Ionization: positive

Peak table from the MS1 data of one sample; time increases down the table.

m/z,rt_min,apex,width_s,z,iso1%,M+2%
385.300,12.99,2.0e1,4,-,-,-
125.965,12.99,1.2e1,6,-,-,-
102.505,12.99,6.1e0,8,-,-,-
491.274,13.00,1.8e1,4,-,-,-
101.073,13.00,1.4e1,3,-,-,-
100.957,13.00,5.5e0,5,-,-,-
141.987,13.01,3.3e1,8,-,-,-
141.956,13.01,2.5e1,10,-,-,-
101.009,13.01,1.4e1,3,-,-,-
130.962,13.01,1.0e1,4,-,-,-
195.991,13.01,6.1e0,5,-,-,-
245.884,13.02,8.1e0,5,-,-,-
101.504,13.03,9.1e0,5,-,-,-
185.991,13.03,9.1e0,4,-,-,-
182.968,13.04,2.8e1,3,-,-,-
565.195,13.05,9.9e0,6,-,-,-
678.477,13.06,1.0e1,7,-,-,-
100.013,13.06,1.9e1,14,-,-,-
408.373,13.06,6.5e0,4,-,-,-
158.960,13.07,3.5e1,6,-,-,-
156.988,13.07,1.2e1,6,-,-,-
363.308,13.07,1.0e1,5,-,-,-
895.480,13.07,8.1e0,3,-,-,-
531.387,13.07,8.1e0,6,-,-,-
223.991,13.08,2.2e1,10,-,-,-
130.009,13.08,1.0e1,3,-,-,-
165.988,13.09,2.0e1,7,-,-,-
114.012,13.09,1.0e1,3,-,-,-
115.966,13.10,3.3e1,38,-,-,-
182.964,13.10,2.7e1,3,-,-,-
124.961,13.10,9.1e0,5,-,-,-
154.966,13.11,1.5e1,9,-,-,-
526.427,13.11,6.1e0,4,-,-,-
184.990,13.12,4.3e1,3,-,-,-
101.069,13.12,1.5e1,7,-,-,-
128.953,13.12,1.2e1,4,-,-,-
111.977,13.12,9.6e0,6,-,-,-
272.895,13.12,1.1e1,4,-,-,-
100.009,13.13,1.8e1,4,-,-,-
178.991,13.13,1.1e1,4,-,-,-
385.302,13.14,1.1e1,4,-,-,-
341.266,13.14,9.1e0,6,-,-,-
163.989,13.14,8.6e0,3,-,-,-
102.124,13.14,8.1e0,3,-,-,-
286.900,13.14,7.1e0,3,-,-,-
140.994,13.15,3.7e1,4,-,-,-
158.963,13.15,3.3e1,4,-,-,-
364.328,13.15,8.1e0,3,-,-,-
243.885,13.17,2.4e1,3,-,-,-
101.959,13.17,6.1e0,4,-,-,-
125.971,13.17,1.2e1,5,-,-,-
101.506,13.17,1.0e1,18,-,-,-
139.024,13.17,5.1e0,6,-,-,-
353.272,13.18,2.0e1,4,-,-,-
213.887,13.18,7.1e0,4,-,-,-
157.025,13.18,5.1e0,4,-,-,-
484.393,13.18,5.1e0,6,-,-,-
137.961,13.19,1.4e1,7,-,-,-
149.022,13.19,1.2e1,6,-,-,-
143.957,13.20,3.5e1,5,-,-,-
113.017,13.21,2.7e1,6,-,-,-
154.968,13.21,1.5e1,3,-,-,-
100.961,13.21,7.1e0,5,-,-,-
185.986,13.21,6.1e0,4,-,-,-
130.970,13.22,1.0e1,7,-,-,-
158.962,13.23,3.4e1,6,-,-,-
141.001,13.23,3.1e1,5,-,-,-
155.001,13.23,9.1e0,6,-,-,-
244.887,13.23,7.1e0,4,-,-,-
115.965,13.23,3.3e1,13,-,-,-
117.962,13.23,1.8e1,14,-,-,-
144.980,13.23,1.4e1,4,-,-,-
114.015,13.24,8.1e0,5,-,-,-
101.967,13.24,6.1e0,5,-,-,-
109.519,13.24,6.1e0,3,-,-,-
363.311,13.24,6.1e0,8,-,-,-
101.009,13.25,1.0e1,14,-,-,-
110.522,13.25,7.9e0,6,-,-,-
186.978,13.26,3.0e1,3,-,-,-
614.480,13.27,6.1e0,4,-,-,-
101.073,13.28,1.9e1,13,-,-,-
160.977,13.28,9.1e0,2,-,-,-
142.995,13.29,1.8e1,10,-,-,-
153.961,13.29,6.9e0,4,-,-,-
223.992,13.30,2.0e1,9,-,-,-
100.015,13.30,1.5e1,3,-,-,-
146.977,13.30,9.1e0,6,-,-,-
149.023,13.30,6.1e0,8,-,-,-
182.962,13.31,3.0e1,6,-,-,-
149.034,13.31,6.1e0,4,-,-,-
243.888,13.33,3.4e1,11,-,-,-
158.968,13.35,3.5e1,4,-,-,-
491.157,13.35,1.2e1,2,-,-,-
151.974,13.35,6.1e0,3,-,-,-
245.883,13.36,2.2e1,5,-,-,-
338.286,13.37,7.1e0,7,-,-,-
117.960,13.38,1.5e1,14,-,-,-
526.427,13.38,1.0e1,3,-,-,-
182.969,13.39,3.8e1,12,-,-,-
140.999,13.39,3.7e1,7,-,-,-
142.992,13.39,1.6e1,3,-,-,-
115.967,13.40,3.1e1,5,-,-,-
112.971,13.40,9.1e0,8,-,-,-
114.018,13.41,1.0e1,6,-,-,-
117.958,13.42,1.2e1,4,-,-,-
101.006,13.42,5.1e0,4,-,-,-
337.274,13.43,3.5e1,15,-,-,-
223.990,13.43,2.5e1,4,-,-,-
128.946,13.43,9.1e0,5,-,-,-
102.128,13.43,6.1e0,6,-,-,-
100.958,13.44,1.0e1,4,-,-,-
291.885,13.44,5.1e0,4,-,-,-
130.011,13.45,1.0e1,5,-,-,-
340.364,13.45,6.2e0,6,-,-,-
178.997,13.46,9.1e0,8,-,-,-
256.922,13.47,9.9e0,7,-,-,-
539.192,13.48,3.9e1,4,-,-,-
142.993,13.49,1.4e1,6,-,-,-
487.354,13.49,1.3e1,7,-,-,-
101.505,13.50,1.1e1,5,-,-,-
182.189,13.50,9.7e0,7,-,-,-
100.013,13.50,1.9e1,16,-,-,-
101.009,13.51,9.1e0,4,-,-,-
100.956,13.51,8.1e0,4,-,-,-
444.353,13.52,6.1e0,3,-,-,-
145.955,13.53,2.1e1,5,-,-,-
540.195,13.53,1.9e1,5,-,-,-
421.353,13.54,1.0e1,2,-,-,-
258.907,13.54,7.1e0,5,-,-,-
114.015,13.55,9.1e0,10,-,-,-
528.427,13.55,5.1e0,6,-,-,-
536.182,13.55,1.5e1,6,-,-,-
340.350,13.55,9.1e0,5,-,-,-
130.962,13.55,5.1e0,2,-,-,-
537.192,13.56,1.5e1,2,-,-,-
101.507,13.57,1.6e1,4,-,-,-
313.909,13.57,1.1e1,4,-,-,-
399.292,13.57,5.1e0,5,-,-,-
313.268,13.58,1.8e1,5,-,-,-
270.095,13.60,3.3e1,8,2,29,-
141.989,13.61,3.3e1,4,-,-,-
304.977,13.61,2.0e1,4,-,-,-
491.276,13.61,1.6e1,6,-,-,-
101.070,13.62,2.1e1,3,-,-,-
128.950,13.62,9.0e0,5,-,-,-
242.887,13.62,5.6e0,5,-,-,-
302.980,13.63,4.5e1,5,-,-,-
483.271,13.63,3.8e1,11,-,-,-
337.276,13.63,2.4e1,2,-,-,-
110.018,13.64,2.4e1,14,-,-,-
540.202,13.64,2.0e1,9,-,-,-
465.398,13.64,5.1e0,5,-,-,-
138.974,13.65,1.7e1,3,-,-,-
124.959,13.65,8.1e0,3,-,-,-
102.091,13.65,5.0e0,2,-,-,-
290.612,13.66,2.8e1,11,-,-,-
466.258,13.66,2.6e1,6,-,-,-
110.016,13.66,2.4e1,5,-,-,-
443.331,13.66,1.7e1,6,-,-,-
965.508,13.66,1.1e1,7,-,-,-
186.978,13.66,3.7e1,3,-,-,-
158.966,13.66,2.8e1,8,-,-,-
271.090,13.66,1.7e1,7,-,-,-
143.962,13.67,4.6e1,7,-,-,-
270.094,13.67,3.1e1,6,-,-,-
156.996,13.67,1.2e1,8,-,-,-
114.012,13.67,1.1e1,4,-,-,-
473.282,13.67,1.1e1,4,-,-,-
304.970,13.68,1.1e1,3,-,-,-
145.958,13.69,2.5e1,5,-,-,-
862.633,13.69,7.1e0,6,-,-,-
892.638,13.70,6.1e0,3,-,-,-
140.954,13.71,1.1e1,6,-,-,-
115.966,13.72,2.9e1,11,-,-,-
641.130,13.72,8.1e0,4,-,-,-
302.974,13.73,3.3e1,6,-,-,-
540.186,13.73,1.8e1,5,-,-,-
243.883,13.74,3.4e1,7,-,-,-
113.966,13.74,2.0e1,5,-,-,-
186.982,13.75,4.1e1,4,-,-,-
141.986,13.75,3.9e1,5,-,-,-
112.518,13.75,3.5e1,42,-,-,-
156.986,13.75,1.3e1,3,-,-,-
790.589,13.75,1.1e1,5,-,-,-
424.368,13.75,6.4e0,5,-,-,-
154.964,13.76,1.6e1,9,-,-,-
878.624,13.76,8.1e0,4,-,-,-
340.357,13.77,2.4e1,7,-,-,-
144.982,13.77,9.6e0,6,-,-,-
100.955,13.77,7.1e0,2,-,-,-
336.326,13.78,2.1e1,8,-,-,-
101.072,13.78,1.7e1,11,-,-,-
223.992,13.79,2.5e1,4,-,-,-
182.964,13.80,4.4e1,10,-,-,-
142.993,13.80,2.1e1,8,-,-,-
178.988,13.82,6.3e0,3,-,-,-
101.964,13.82,6.1e0,6,-,-,-
166.978,13.83,5.3e0,5,-,-,-
790.566,13.83,1.3e1,6,-,-,-
100.012,13.84,2.5e1,14,-,-,-
113.961,13.84,1.4e1,3,-,-,-
163.992,13.84,8.1e0,3,-,-,-
117.964,13.85,1.3e1,6,-,-,-
158.003,13.85,7.1e0,4,-,-,-
145.952,13.86,3.0e1,5,-,-,-
223.987,13.86,2.4e1,3,-,-,-
102.510,13.87,6.1e0,7,-,-,-
144.978,13.88,1.2e1,6,-,-,-
313.896,13.88,1.0e1,3,-,-,-
774.605,13.88,6.1e0,6,-,-,-
101.069,13.88,1.6e1,4,-,-,-
746.574,13.90,1.4e1,6,-,-,-
256.910,13.90,1.4e1,5,-,-,-
364.338,13.90,1.3e1,4,-,-,-
399.302,13.91,1.2e1,6,-,-,-
109.518,13.91,6.1e0,3,-,-,-
790.582,13.93,1.0e1,3,-,-,-
286.897,13.94,1.1e1,5,-,-,-
101.006,13.94,9.1e0,8,-,-,-
906.664,13.94,5.1e0,4,-,-,-
144.986,13.95,1.2e1,7,-,-,-
113.016,13.96,3.7e1,32,-,-,-
223.986,13.96,2.3e1,5,-,-,-
141.952,13.96,2.0e1,7,-,-,-
702.539,13.96,1.2e1,7,-,-,-
138.976,13.96,1.1e1,6,-,-,-
624.624,13.96,6.1e0,3,-,-,-
182.965,13.97,4.4e1,9,-,-,-
614.481,13.97,1.3e1,7,-,-,-
125.970,13.97,8.1e0,5,-,-,-
112.079,13.97,7.1e0,6,-,-,-
112.965,13.97,7.1e0,4,-,-,-
113.966,13.98,2.2e1,8,-,-,-
536.516,13.98,8.1e0,4,-,-,-
100.954,13.99,9.4e0,4,-,-,-
115.967,14.01,3.3e1,18,-,-,-
101.505,14.01,1.4e1,7,-,-,-
114.015,14.01,1.3e1,5,-,-,-
101.965,14.01,5.8e0,6,-,-,-
110.018,14.02,2.5e1,29,-,-,-
130.965,14.02,6.1e0,8,-,-,-
117.957,14.04,1.3e1,15,-,-,-
154.963,14.04,1.0e1,8,-,-,-
834.625,14.05,1.4e1,3,-,-,-
670.617,14.05,5.1e0,4,-,-,-
100.958,14.06,1.1e1,5,-,-,-
153.957,14.06,5.1e0,4,-,-,-
113.968,14.07,1.9e1,4,-,-,-
182.195,14.08,1.1e1,5,-,-,-
153.984,14.08,5.0e0,5,-,-,-
140.995,14.10,4.1e1,23,-,-,-
117.964,14.10,1.1e1,7,-,-,-
487.361,14.10,8.1e0,6,-,-,-
413.285,14.10,7.1e0,5,-,-,-
158.007,14.10,5.1e0,3,-,-,-
115.963,14.10,2.8e1,5,-,-,-
156.993,14.10,1.7e1,3,-,-,-
114.012,14.10,1.2e1,4,-,-,-
243.886,14.11,4.5e1,16,-,-,-
774.571,14.11,8.1e0,4,-,-,-
445.323,14.11,5.1e0,5,-,-,-
746.563,14.12,1.8e1,5,-,-,-
401.283,14.13,7.5e0,4,-,-,-
112.085,14.13,6.1e0,6,-,-,-
146.979,14.13,6.1e0,4,-,-,-
581.566,14.13,5.1e0,3,-,-,-
145.955,14.15,2.9e1,24,-,-,-
165.986,14.16,1.7e1,4,-,-,-
140.998,14.16,4.2e1,3,-,-,-
112.520,14.16,3.2e1,3,-,-,-
352.322,14.16,2.4e1,4,-,-,-
466.419,14.16,1.3e1,4,-,-,-
163.994,14.16,5.1e0,4,-,-,-
223.986,14.18,2.5e1,7,-,-,-
101.508,14.18,1.4e1,11,-,-,-
501.380,14.18,8.1e0,6,-,-,-
590.583,14.18,6.1e0,4,-,-,-
522.498,14.18,6.1e0,7,-,-,-
337.151,14.19,1.1e1,5,-,-,-
512.517,14.19,6.1e0,5,-,-,-
549.514,14.19,6.1e0,5,-,-,-
182.963,14.20,3.0e1,7,-,-,-
113.967,14.20,1.4e1,7,-,-,-
183.963,14.20,6.9e0,4,-,-,-
480.430,14.20,5.1e0,7,-,-,-
663.442,14.21,1.0e1,3,-,-,-
562.535,14.21,8.1e0,3,-,-,-
536.509,14.21,6.1e0,3,-,-,-
100.015,14.21,1.7e1,3,-,-,-
401.293,14.23,1.1e1,4,-,-,-
138.973,14.24,1.0e1,5,-,-,-
115.963,14.25,2.2e1,4,-,-,-
149.024,14.26,8.1e0,5,-,-,-
178.987,14.26,5.1e0,5,-,-,-
178.994,14.27,1.0e1,5,-,-,-
245.881,14.27,2.5e1,6,-,-,-
384.700,14.27,1.0e1,5,-,-,-
384.185,14.27,9.1e0,4,-,-,-
282.909,14.28,5.1e0,6,-,-,-
311.254,14.29,1.3e1,4,-,-,-
114.015,14.29,9.1e0,13,-,-,-
522.488,14.29,8.1e0,6,-,-,-
182.967,14.30,4.3e1,10,-,-,-
113.963,14.30,1.9e1,8,-,-,-
506.455,14.30,1.1e1,3,-,-,-
510.451,14.30,8.1e0,5,-,-,-
111.974,14.32,7.6e0,4,-,-,-
186.983,14.32,3.8e1,3,-,-,-
110.020,14.32,2.2e1,15,-,-,-
141.958,14.32,2.2e1,3,-,-,-
634.409,14.32,1.2e1,4,-,-,-
465.260,14.33,4.0e1,4,-,-,-
115.968,14.33,2.8e1,11,-,-,-
600.413,14.33,9.1e0,5,-,-,-
100.011,14.34,2.1e1,12,-,-,-
101.013,14.34,9.1e0,5,-,-,-
101.966,14.34,8.1e0,5,-,-,-
159.973,14.34,6.1e0,5,-,-,-
633.407,14.35,2.8e1,3,-,-,-
100.960,14.35,9.1e0,4,-,-,-
552.534,14.36,6.1e0,7,-,-,-
102.510,14.36,5.1e0,7,-,-,-
223.992,14.37,2.0e1,6,-,-,-
109.521,14.37,7.1e0,4,-,-,-
716.525,14.37,5.8e0,4,-,-,-
101.070,14.38,2.1e1,14,-,-,-
112.518,14.38,3.8e1,40,-,-,-
256.913,14.38,1.2e1,4,-,-,-
125.972,14.38,5.1e0,4,-,-,-
564.546,14.39,1.0e1,3,-,-,-
570.466,14.39,9.1e0,5,-,-,-
140.957,14.39,8.1e0,6,-,-,-
270.591,14.39,5.1e0,6,-,-,-
578.562,14.39,5.1e0,4,-,-,-
636.642,14.40,1.2e1,3,-,-,-
284.914,14.41,2.8e1,9,-,-,-
663.432,14.41,8.1e0,4,-,-,-
245.876,14.43,2.1e1,3,-,-,-
113.964,14.43,1.7e1,4,-,-,-
286.906,14.43,1.3e1,3,-,-,-
538.530,14.43,1.1e1,7,-,-,-
618.563,14.43,8.1e0,5,-,-,-
606.616,14.43,1.0e1,6,-,-,-
146.981,14.43,9.5e0,5,-,-,-
422.372,14.44,1.4e1,5,-,-,-
313.909,14.44,1.2e1,4,-,-,-
562.531,14.44,8.1e0,3,-,-,-
394.361,14.45,6.1e0,7,-,-,-
591.552,14.45,5.7e0,6,-,-,-
570.589,14.45,5.1e0,4,-,-,-
245.883,14.46,3.4e1,6,-,-,-
138.978,14.46,1.7e1,3,-,-,-
271.092,14.46,1.3e1,5,-,-,-
564.538,14.46,7.4e0,2,-,-,-
531.383,14.46,7.1e0,5,-,-,-
270.098,14.47,3.4e1,3,-,-,-
223.989,14.47,2.3e1,6,-,-,-
114.016,14.47,1.1e1,6,-,-,-
102.508,14.47,6.1e0,4,-,-,-
273.151,14.47,5.1e0,4,-,-,-
158.964,14.48,1.6e1,4,-,-,-
364.341,14.48,9.9e0,7,-,-,-
487.368,14.48,9.1e0,5,-,-,-
101.007,14.48,9.1e0,3,-,-,-
128.954,14.49,7.1e0,4,-,-,-
602.570,14.49,6.8e0,5,-,-,-
293.888,14.49,5.1e0,4,-,-,-
648.660,14.49,5.1e0,4,-,-,-
336.310,14.49,5.1e0,4,-,-,-
552.547,14.49,1.5e1,8,-,-,-
101.964,14.49,9.0e0,8,-,-,-
335.281,14.50,7.5e0,4,-,-,-
417.226,14.50,6.1e0,6,-,-,-
141.981,14.51,4.0e1,6,-,-,-
505.241,14.52,3.1e1,4,-,-,-
142.993,14.52,2.1e1,8,-,-,-
658.506,14.52,9.5e0,5,-,-,-
590.590,14.52,8.1e0,5,-,-,-
272.880,14.52,7.1e0,9,-,-,-
635.601,14.52,6.1e0,4,-,-,-
596.610,14.53,1.3e1,5,-,-,-
566.543,14.53,1.0e1,5,-,-,-
507.480,14.53,7.1e0,4,-,-,-
466.263,14.54,3.5e1,10,-,-,-
110.017,14.54,2.5e1,14,-,-,-
100.009,14.54,2.3e1,3,-,-,-
508.471,14.54,1.6e1,2,-,-,-
614.574,14.54,8.1e0,5,-,-,-
367.193,14.54,2.3e1,5,-,-,-
574.512,14.54,1.0e1,4,-,-,-
588.565,14.54,8.8e0,4,-,-,-
468.476,14.54,8.1e0,3,-,-,-
110.978,14.54,5.1e0,6,-,-,-
452.404,14.55,9.7e0,4,-,-,-
575.531,14.55,6.1e0,4,-,-,-
128.950,14.55,5.4e0,8,-,-,-
544.468,14.56,1.1e1,2,-,-,-
241.883,14.57,2.1e1,6,-,-,-
685.116,14.57,9.1e0,5,-,-,-
182.187,14.57,8.8e0,5,-,-,-
